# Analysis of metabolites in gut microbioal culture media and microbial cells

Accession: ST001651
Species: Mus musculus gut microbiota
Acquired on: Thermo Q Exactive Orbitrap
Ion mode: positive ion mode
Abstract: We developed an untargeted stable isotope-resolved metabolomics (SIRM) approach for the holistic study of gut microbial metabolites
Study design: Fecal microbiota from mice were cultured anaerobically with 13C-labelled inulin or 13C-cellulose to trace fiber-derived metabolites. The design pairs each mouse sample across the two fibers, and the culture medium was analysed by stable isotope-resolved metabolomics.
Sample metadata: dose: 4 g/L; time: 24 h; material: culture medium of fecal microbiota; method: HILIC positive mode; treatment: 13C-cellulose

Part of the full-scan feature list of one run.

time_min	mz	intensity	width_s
9.03	93.0655	3.2e6	10
9.03	178.1072	1.4e6	19
9.03	285.9867	8.4e5	10
9.03	521.1902	7.0e5	13
9.03	90.0581	4.9e5	7
9.06	90.0584	5.9e5	7
9.06	241.0272	5.7e5	10
9.08	246.1809	2.4e6	19
9.08	353.0829	1.7e6	16
9.08	137.0912	1.1e6	11
9.10	200.1028	1.2e6	11
9.13	484.2391	3.6e6	29
9.13	274.1029	3.2e6	17
9.13	371.6623	9.9e5	14
9.13	130.0693	7.6e5	13
9.13	336.1039	4.9e5	11
9.15	148.0603	5.7e6	6
9.15	235.1187	1.0e6	17
9.15	133.1053	9.9e5	20
9.15	261.1229	7.7e5	20
9.15	300.1946	6.8e5	31
9.17	300.9976	1.3e6	13
9.20	330.5959	1.9e6	20
9.20	364.1099	1.3e6	11
9.20	229.1292	1.1e6	11
9.20	212.0044	1.1e6	11
9.20	246.1445	5.1e5	13
9.22	263.6170	5.7e6	13
9.22	147.0763	5.1e6	6
9.22	306.0571	3.0e6	10
9.22	172.0603	2.2e6	14
9.22	74.0608	1.9e6	13
9.22	593.2588	1.6e6	13
9.22	263.6114	9.8e5	13
9.22	207.1490	8.6e5	34
9.22	235.1283	7.8e5	10
9.22	242.1314	6.9e5	19
9.22	331.5998	5.2e5	23
9.25	378.0780	2.2e6	11
9.25	526.2281	2.1e6	14
9.25	287.1708	9.9e5	13
9.25	274.1867	8.0e5	14
9.25	123.0757	5.7e5	10
9.27	191.1299	3.7e6	16
9.27	129.1023	5.2e5	19
9.32	175.0711	1.6e6	10
9.32	202.0707	5.8e5	13
9.34	84.0450	1.4e6	14
9.34	102.0553	1.3e6	20
9.34	60.9108	7.2e5	11
9.34	271.1282	6.7e5	17
9.34	269.0257	6.0e5	11
9.34	315.0427	5.4e5	13
9.34	245.1128	5.1e5	13
9.36	83.0497	1.8e6	7
9.36	285.9866	1.7e6	11
9.39	225.1229	3.8e6	13
9.39	636.3005	2.6e6	20
9.39	194.0480	1.5e6	19
9.39	255.1699	1.1e6	50
9.39	133.0608	8.6e5	11
9.39	403.0651	8.2e5	10
9.39	304.1132	7.5e5	13
9.39	244.0926	6.1e5	14
9.39	118.1007	6.0e5	9
9.41	273.0897	3.0e6	13
9.41	122.0965	2.5e6	24
9.41	241.1290	2.1e6	13
9.41	105.0701	1.9e6	20
9.41	175.1075	1.5e6	17
9.41	570.1827	1.2e6	17
9.41	238.1539	1.2e6	11
9.41	289.0847	7.3e5	13
9.41	558.1056	7.0e5	13
9.41	190.1183	6.8e5	11
9.41	275.1056	6.2e5	11
9.41	423.1984	5.8e5	11
9.44	174.1124	6.3e5	33
9.44	523.7524	5.0e5	11
9.46	230.1132	2.5e6	13
9.46	421.1918	1.9e6	13
9.46	316.1864	5.3e5	14
9.46	211.1075	4.9e5	13
9.48	160.1078	1.4e6	13
9.48	177.1142	9.3e5	11
9.48	137.1072	9.1e5	31
9.48	174.0871	8.9e5	19
9.48	318.1290	6.7e5	21
9.51	226.0818	1.5e6	24
9.51	244.1400	1.5e6	13
9.51	498.1859	6.0e5	14
9.51	230.0955	5.3e5	11
9.53	329.1733	3.5e6	41
9.53	258.1443	8.1e5	16
9.56	118.0800	4.1e6	27
9.56	118.0770	2.2e6	20
9.56	214.1547	2.1e6	20
9.56	378.0780	1.6e6	10
9.56	373.1709	1.1e6	13
9.56	497.1545	1.0e6	9
